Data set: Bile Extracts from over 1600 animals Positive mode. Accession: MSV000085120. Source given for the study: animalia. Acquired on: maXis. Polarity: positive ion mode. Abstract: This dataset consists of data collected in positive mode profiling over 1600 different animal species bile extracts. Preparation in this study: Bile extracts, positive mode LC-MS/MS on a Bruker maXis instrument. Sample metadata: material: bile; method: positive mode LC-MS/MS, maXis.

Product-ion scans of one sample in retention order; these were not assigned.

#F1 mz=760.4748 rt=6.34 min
big peaks (> 30 %)	341.303
mid-size peaks (10–30 %)	342.306,482.322
small peaks (≤ 10 %)	216.061,310.309,421.269,464.312,483.326

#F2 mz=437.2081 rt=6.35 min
big peaks (> 30 %)	240.999,297.064,315.073,353.124
mid-size peaks (10–30 %)	184.072,195.012,204.019,259.012,271.084,279.053,283.086,298.066,371.007,389.018,409.188,427.065
small peaks (≤ 10 %)	223.046,410.192

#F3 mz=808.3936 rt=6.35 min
big peaks (> 30 %)	341.303
mid-size peaks (10–30 %)	184.072,342.307,482.321
small peaks (≤ 10 %)	216.065,310.308,343.311,381.317,421.271,464.312,483.325

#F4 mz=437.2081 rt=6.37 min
big peaks (> 30 %)	241.002,297.064,315.072,353.124,409.184
mid-size peaks (10–30 %)	149.023,184.074,195.013,204.020,223.042,271.087,283.084,298.067,371.003,371.136,427.069
small peaks (≤ 10 %)	259.016,389.015

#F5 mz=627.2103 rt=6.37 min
big peaks (> 30 %)	301.139
mid-size peaks (10–30 %)	302.142,349.058
small peaks (≤ 10 %)	184.074,350.060,350.314

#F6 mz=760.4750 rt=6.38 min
big peaks (> 30 %)	341.302
mid-size peaks (10–30 %)	184.072,342.307,482.322
small peaks (≤ 10 %)	216.062,310.310,343.308,421.266,464.314,483.320

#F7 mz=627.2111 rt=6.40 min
big peaks (> 30 %)	301.140
mid-size peaks (10–30 %)	302.143,349.059
small peaks (≤ 10 %)	184.073,350.064

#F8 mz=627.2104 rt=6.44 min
big peaks (> 30 %)	301.139
mid-size peaks (10–30 %)	302.143,349.059
small peaks (≤ 10 %)	184.072

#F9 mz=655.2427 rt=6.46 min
big peaks (> 30 %)	184.072,301.140,327.076
mid-size peaks (10–30 %)	302.144,328.078,377.089
small peaks (≤ 10 %)	153.064,185.079,331.216,375.251,378.095,380.359

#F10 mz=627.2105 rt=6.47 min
big peaks (> 30 %)	301.140
mid-size peaks (10–30 %)	302.142,349.058
small peaks (≤ 10 %)	184.072

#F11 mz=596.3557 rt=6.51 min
big peaks (> 30 %)	184.074,455.337
mid-size peaks (10–30 %)	115.037,189.076,301.142,302.151,317.117,317.208,319.201,341.300,455.285,456.333
small peaks (≤ 10 %)	104.104,267.264,297.040,315.121,327.072,342.300

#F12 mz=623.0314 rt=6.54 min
big peaks (> 30 %)	184.072,301.139,327.076,540.005,623.035
mid-size peaks (10–30 %)	149.024,328.081,349.060,477.987,558.013
small peaks (≤ 10 %)	205.087,331.946,393.967,413.978,415.971,455.985,475.994,541.010

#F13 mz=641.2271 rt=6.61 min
big peaks (> 30 %)	184.073,315.155,364.330
mid-size peaks (10–30 %)	316.161,365.335
small peaks (≤ 10 %)	184.025,185.077,245.076,297.063,301.135,315.078,317.158,349.061,364.244

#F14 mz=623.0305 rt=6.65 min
big peaks (> 30 %)	301.140,327.077,540.006,623.034
mid-size peaks (10–30 %)	149.025,184.072,328.081,349.061,393.971,477.989,558.016
small peaks (≤ 10 %)	283.015,341.303,413.979,415.975,455.989,475.991,541.004

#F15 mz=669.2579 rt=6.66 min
big peaks (> 30 %)	301.140,391.106
mid-size peaks (10–30 %)	184.074,302.143,327.077,392.111
small peaks (≤ 10 %)	328.083,409.117

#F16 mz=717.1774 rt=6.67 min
big peaks (> 30 %)	184.073,391.106
mid-size peaks (10–30 %)	349.059,392.108
small peaks (≤ 10 %)	301.142,327.081,350.057,409.123

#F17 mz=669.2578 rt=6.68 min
big peaks (> 30 %)	301.139,391.106
mid-size peaks (10–30 %)	184.072,302.144,327.077,392.109
small peaks (≤ 10 %)	393.109

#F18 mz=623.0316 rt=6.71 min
big peaks (> 30 %)	184.073,301.139,327.077,540.008,623.031
mid-size peaks (10–30 %)	328.078,349.056,477.987,558.015
small peaks (≤ 10 %)	149.022,289.941,331.950,393.969,413.979,415.975,455.980,475.993,541.008

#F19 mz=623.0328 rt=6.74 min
big peaks (> 30 %)	184.073,301.139,327.077,540.005,623.030
mid-size peaks (10–30 %)	349.056,477.991
small peaks (≤ 10 %)	149.023,328.081,331.948,345.239,393.972,413.976,415.970,455.986,475.991,541.007,558.018

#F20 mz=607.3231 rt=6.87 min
big peaks (> 30 %)	301.139,329.170
mid-size peaks (10–30 %)	184.072,245.077,302.146,330.173
small peaks (≤ 10 %)	149.022,246.082,327.195,327.237,327.304,329.248,331.176

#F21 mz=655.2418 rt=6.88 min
big peaks (> 30 %)	184.071,327.079,329.170
mid-size peaks (10–30 %)	245.076,328.079,330.183,375.242,377.170,378.171
small peaks (≤ 10 %)	185.076,301.137,327.196,327.290,329.080,330.136,349.062,350.062,377.283

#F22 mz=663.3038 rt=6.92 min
big peaks (> 30 %)	273.027,301.140
mid-size peaks (10–30 %)	184.072,302.144,385.151
small peaks (≤ 10 %)	274.032,386.156

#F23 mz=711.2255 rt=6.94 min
big peaks (> 30 %)	273.029,349.058
mid-size peaks (10–30 %)	184.070,274.034,385.154
small peaks (≤ 10 %)	291.038,350.048,386.152

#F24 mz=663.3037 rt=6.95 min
big peaks (> 30 %)	273.027,301.139
mid-size peaks (10–30 %)	184.074,302.143,385.150
small peaks (≤ 10 %)	274.032,303.148

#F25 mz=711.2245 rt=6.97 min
big peaks (> 30 %)	184.073,273.027,349.056
mid-size peaks (10–30 %)	274.030,301.139,385.153,386.165
small peaks (≤ 10 %)	149.021,185.076,301.092,327.074,329.175,336.356,350.066,383.225,385.073,385.233,431.218

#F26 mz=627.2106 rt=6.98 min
big peaks (> 30 %)	301.139
mid-size peaks (10–30 %)	302.143,349.058
small peaks (≤ 10 %)	350.063

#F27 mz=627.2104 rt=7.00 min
big peaks (> 30 %)	301.139
mid-size peaks (10–30 %)	302.143,349.058
small peaks (≤ 10 %)	350.065

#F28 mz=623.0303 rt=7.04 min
big peaks (> 30 %)	301.140,540.005,623.033
mid-size peaks (10–30 %)	327.080,343.186,349.059,393.971,475.992,477.990,558.019
small peaks (≤ 10 %)	184.073,302.145,331.954,351.964,413.980,415.968,455.984,541.009

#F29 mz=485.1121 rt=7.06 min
big peaks (> 30 %)	184.075,319.108,375.167,485.115
mid-size peaks (10–30 %)	137.042,185.076,225.041,228.045,263.025,263.052,301.062,341.297,342.300,375.105,376.160
small peaks (≤ 10 %)	97.062,261.186,281.058

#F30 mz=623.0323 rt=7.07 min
big peaks (> 30 %)	301.139,343.185,540.005,623.036
mid-size peaks (10–30 %)	327.077,344.188,349.059,477.993,558.013
small peaks (≤ 10 %)	184.072,302.141,328.078,393.968,413.967,415.966,455.981,475.995,541.016

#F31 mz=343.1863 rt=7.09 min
big peaks (> 30 %)	233.036,301.139,327.076
mid-size peaks (10–30 %)	153.071,184.071,229.106,251.047,328.081,343.183
small peaks (≤ 10 %)	129.069,143.079,152.065,215.018,228.087,245.076,252.044,302.136,327.016

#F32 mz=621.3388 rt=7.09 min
big peaks (> 30 %)	301.139,343.186,540.005
mid-size peaks (10–30 %)	184.073,327.080,344.192,393.971,455.986,477.989,558.019
small peaks (≤ 10 %)	149.025,245.078,302.144,331.951,413.978,415.975,475.997,541.016

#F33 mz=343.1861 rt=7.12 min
big peaks (> 30 %)	301.136,327.074
mid-size peaks (10–30 %)	131.085,153.071,233.041,251.047,302.139,328.088
small peaks (≤ 10 %)	152.060,177.086,215.032,228.094,229.097,233.013,251.018,303.149,327.015,343.186

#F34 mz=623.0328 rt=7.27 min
big peaks (> 30 %)	301.140,477.988,540.006,623.031
mid-size peaks (10–30 %)	184.074,327.077,331.948,349.062,393.971,413.979,455.989,475.988,541.012,558.014
small peaks (≤ 10 %)	287.948,343.187,351.958,415.974

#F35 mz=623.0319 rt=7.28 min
big peaks (> 30 %)	301.139,540.005,623.033
mid-size peaks (10–30 %)	184.071,327.075,349.063,393.969,413.978,415.972,455.986,475.989,477.994,541.011,558.015
small peaks (≤ 10 %)	149.024,289.942,331.954,351.954

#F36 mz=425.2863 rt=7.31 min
big peaks (> 30 %)	425.285
small peaks (≤ 10 %)	98.980,120.079,124.998,184.058,184.082,194.092,203.048,255.082,257.161,343.232

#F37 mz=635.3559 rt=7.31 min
big peaks (> 30 %)	245.077,301.141,357.201
mid-size peaks (10–30 %)	184.070,302.143,358.208
small peaks (≤ 10 %)	246.084,355.229,357.105,359.214,398.217

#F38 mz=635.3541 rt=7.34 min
big peaks (> 30 %)	301.139,357.203
mid-size peaks (10–30 %)	184.072,245.080,302.141,358.208
small peaks (≤ 10 %)	246.088,355.223,359.205

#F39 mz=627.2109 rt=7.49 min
big peaks (> 30 %)	301.140
mid-size peaks (10–30 %)	302.144,349.059
small peaks (≤ 10 %)	350.065

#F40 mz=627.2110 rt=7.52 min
big peaks (> 30 %)	301.139
mid-size peaks (10–30 %)	302.144,349.060

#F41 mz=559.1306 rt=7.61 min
big peaks (> 30 %)	559.129
small peaks (≤ 10 %)	184.073,223.063,224.065,225.053,226.043,227.043,285.013,287.010,299.063,300.058,301.061,302.060,305.024,355.069,356.069,357.062,358.066

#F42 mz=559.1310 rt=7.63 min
big peaks (> 30 %)	559.131
small peaks (≤ 10 %)	184.071,223.063,225.048,226.043,227.044,265.266,285.010,286.012,287.001,299.058,300.069,301.054,302.056,355.059,357.050,358.055,557.331

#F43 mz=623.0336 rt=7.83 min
big peaks (> 30 %)	301.139,477.988,540.004,623.035
mid-size peaks (10–30 %)	327.079,349.054,351.960,393.971,413.977,415.973,455.985,475.991,558.016
small peaks (≤ 10 %)	184.076,289.938,331.957,541.002,541.022

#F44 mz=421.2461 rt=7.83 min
big peaks (> 30 %)	196.996
mid-size peaks (10–30 %)	184.075,309.115
small peaks (≤ 10 %)	135.038,135.119,162.995,184.034,191.103,197.986,201.040,229.129,253.992,254.279,292.272,299.040,310.121,321.147,419.271

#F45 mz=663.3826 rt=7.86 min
big peaks (> 30 %)	184.073,301.141,385.236
mid-size peaks (10–30 %)	302.138,327.072,386.236
small peaks (≤ 10 %)	104.106,184.034,185.069,232.140,314.274,385.137,386.279,387.225,387.280,534.398,544.253,661.428

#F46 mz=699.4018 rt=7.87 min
big peaks (> 30 %)	184.073
mid-size peaks (10–30 %)	196.997,301.140
small peaks (≤ 10 %)	264.266,302.143,309.123,421.244,560.280

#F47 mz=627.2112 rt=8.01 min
big peaks (> 30 %)	301.140
mid-size peaks (10–30 %)	302.144,349.060
small peaks (≤ 10 %)	350.064

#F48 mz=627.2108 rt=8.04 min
big peaks (> 30 %)	301.139
mid-size peaks (10–30 %)	302.143,349.059
small peaks (≤ 10 %)	184.068,350.064

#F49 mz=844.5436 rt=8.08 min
big peaks (> 30 %)	184.072,661.482
mid-size peaks (10–30 %)	662.485,785.466,786.478,844.542
small peaks (≤ 10 %)	146.981,185.078,661.392,663.494,785.380

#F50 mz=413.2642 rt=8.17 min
big peaks (> 30 %)	189.014,301.138,413.268
mid-size peaks (10–30 %)	143.072,410.344,411.335
small peaks (≤ 10 %)	109.101,144.077,157.095,159.115,171.002,184.071,190.021,233.227,302.139,303.144,342.148,397.339

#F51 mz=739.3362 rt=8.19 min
big peaks (> 30 %)	413.265
mid-size peaks (10–30 %)	301.141,349.060,414.265
small peaks (≤ 10 %)	184.072,189.016,302.144,415.271,463.319

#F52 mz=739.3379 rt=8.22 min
big peaks (> 30 %)	413.266
mid-size peaks (10–30 %)	184.072,189.015,301.138,349.062,414.269
small peaks (≤ 10 %)	302.147,313.270,415.266,597.481

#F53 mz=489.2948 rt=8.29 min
big peaks (> 30 %)	489.292
mid-size peaks (10–30 %)	184.064
small peaks (≤ 10 %)	149.029,176.080,286.113,300.064,348.133,361.059,361.195,374.294,487.378

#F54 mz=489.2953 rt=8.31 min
big peaks (> 30 %)	489.293
mid-size peaks (10–30 %)	184.075
small peaks (≤ 10 %)	125.933,171.090,299.065,428.133,428.340,433.223,471.362,487.342

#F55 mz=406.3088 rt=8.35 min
big peaks (> 30 %)	406.310
mid-size peaks (10–30 %)	184.073,264.261
small peaks (≤ 10 %)	124.999,135.003,143.073,149.025,168.078,176.839,180.082,196.076,197.079,210.075,210.096,225.123,271.224,378.304,379.324

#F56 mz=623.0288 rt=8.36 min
big peaks (> 30 %)	301.140,393.969,477.990,540.005,558.016,623.029
mid-size peaks (10–30 %)	184.071,289.941,331.952,333.952,349.059,413.961,415.973,455.984,475.998,541.011
small peaks (≤ 10 %)	327.082,351.956

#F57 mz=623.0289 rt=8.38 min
big peaks (> 30 %)	301.140,477.984,540.005,623.029
mid-size peaks (10–30 %)	269.938,331.952,349.059,393.974,455.975,475.996,558.019
small peaks (≤ 10 %)	184.070,351.951,353.953,413.968,415.978,478.984,540.997

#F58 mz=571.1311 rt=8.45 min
big peaks (> 30 %)	571.132
mid-size peaks (10–30 %)	543.102,544.070
small peaks (≤ 10 %)	149.015,184.073,223.064,235.100,238.150,283.262,301.062,301.147,312.316,544.116,545.102,546.079,568.549,569.293,569.565

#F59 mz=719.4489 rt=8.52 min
big peaks (> 30 %)	184.074,301.140,441.291
mid-size peaks (10–30 %)	264.265,302.136,308.299,442.298
small peaks (≤ 10 %)	124.996,184.033,244.973,252.270,265.275,300.977,349.052,443.299,518.488,717.217,717.490

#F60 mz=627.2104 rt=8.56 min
big peaks (> 30 %)	301.140
mid-size peaks (10–30 %)	302.142,349.062
small peaks (≤ 10 %)	624.128,625.136
